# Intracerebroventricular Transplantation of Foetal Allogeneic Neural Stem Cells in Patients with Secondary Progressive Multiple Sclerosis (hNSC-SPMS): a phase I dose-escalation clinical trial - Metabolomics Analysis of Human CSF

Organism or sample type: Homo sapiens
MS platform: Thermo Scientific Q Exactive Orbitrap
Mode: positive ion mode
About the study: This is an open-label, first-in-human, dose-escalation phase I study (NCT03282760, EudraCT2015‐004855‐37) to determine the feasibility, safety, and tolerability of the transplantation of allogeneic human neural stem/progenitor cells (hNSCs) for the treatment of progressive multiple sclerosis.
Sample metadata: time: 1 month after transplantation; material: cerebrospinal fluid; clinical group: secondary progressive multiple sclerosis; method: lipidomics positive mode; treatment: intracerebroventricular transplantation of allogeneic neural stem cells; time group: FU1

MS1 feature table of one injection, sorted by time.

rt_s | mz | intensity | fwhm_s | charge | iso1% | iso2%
132 | 247.2417 | 1.0e5 | 5 | - | - | -
132 | 441.2249 | 8.0e4 | 21 | - | - | -
132 | 304.2608 | 7.1e4 | 6 | - | - | -
132 | 341.0024 | 6.9e4 | 10 | - | - | -
136 | 644.1875 | 2.8e5 | 7 | - | - | -
136 | 716.2272 | 1.6e5 | 5 | - | - | -
136 | 354.2846 | 9.9e4 | 166 | - | - | -
136 | 210.1202 | 5.1e4 | 10 | - | - | -
137 | 238.0778 | 3.2e5 | 5 | - | - | -
137 | 506.0875 | 2.1e5 | 14 | - | - | -
137 | 498.1672 | 2.0e5 | 5 | - | - | -
137 | 181.0709 | 2.0e5 | 9 | - | - | -
137 | 239.0759 | 1.8e5 | 7 | - | - | -
137 | 526.0949 | 1.7e5 | 10 | - | - | -
137 | 545.0799 | 1.7e5 | 7 | - | - | -
137 | 521.1175 | 1.5e5 | 5 | - | - | -
137 | 223.1176 | 1.1e5 | 7 | - | - | -
137 | 311.0974 | 9.4e4 | 7 | - | - | -
138 | 321.3151 | 1.3e5 | 7 | - | - | -
139 | 491.1252 | 3.1e5 | 6 | - | - | -
139 | 948.2341 | 3.1e5 | 6 | - | - | -
139 | 382.0437 | 2.9e5 | 7 | - | - | -
139 | 357.0495 | 2.4e5 | 12 | - | - | -
139 | 561.0978 | 2.3e5 | 6 | - | - | -
139 | 433.0468 | 1.9e5 | 9 | - | - | -
139 | 567.1166 | 1.7e5 | 7 | - | - | -
139 | 616.1198 | 1.6e5 | 5 | - | - | -
139 | 433.0834 | 1.5e5 | 9 | - | - | -
139 | 627.1614 | 1.3e5 | 7 | - | - | -
139 | 324.9859 | 1.2e5 | 15 | - | - | -
139 | 579.0714 | 1.1e5 | 5 | - | - | -
139 | 450.1649 | 9.9e4 | 7 | - | - | -
139 | 361.0069 | 8.1e4 | 9 | - | - | -
139 | 342.9977 | 6.6e4 | 7 | - | - | -
139 | 599.1125 | 5.4e4 | 6 | - | - | -
139 | 417.1068 | 4.6e4 | 7 | - | - | -
141 | 695.0945 | 2.9e5 | 9 | - | - | -
141 | 344.9763 | 2.0e5 | 6 | - | - | -
141 | 419.0852 | 2.0e5 | 7 | - | - | -
141 | 655.1031 | 1.9e5 | 5 | - | - | -
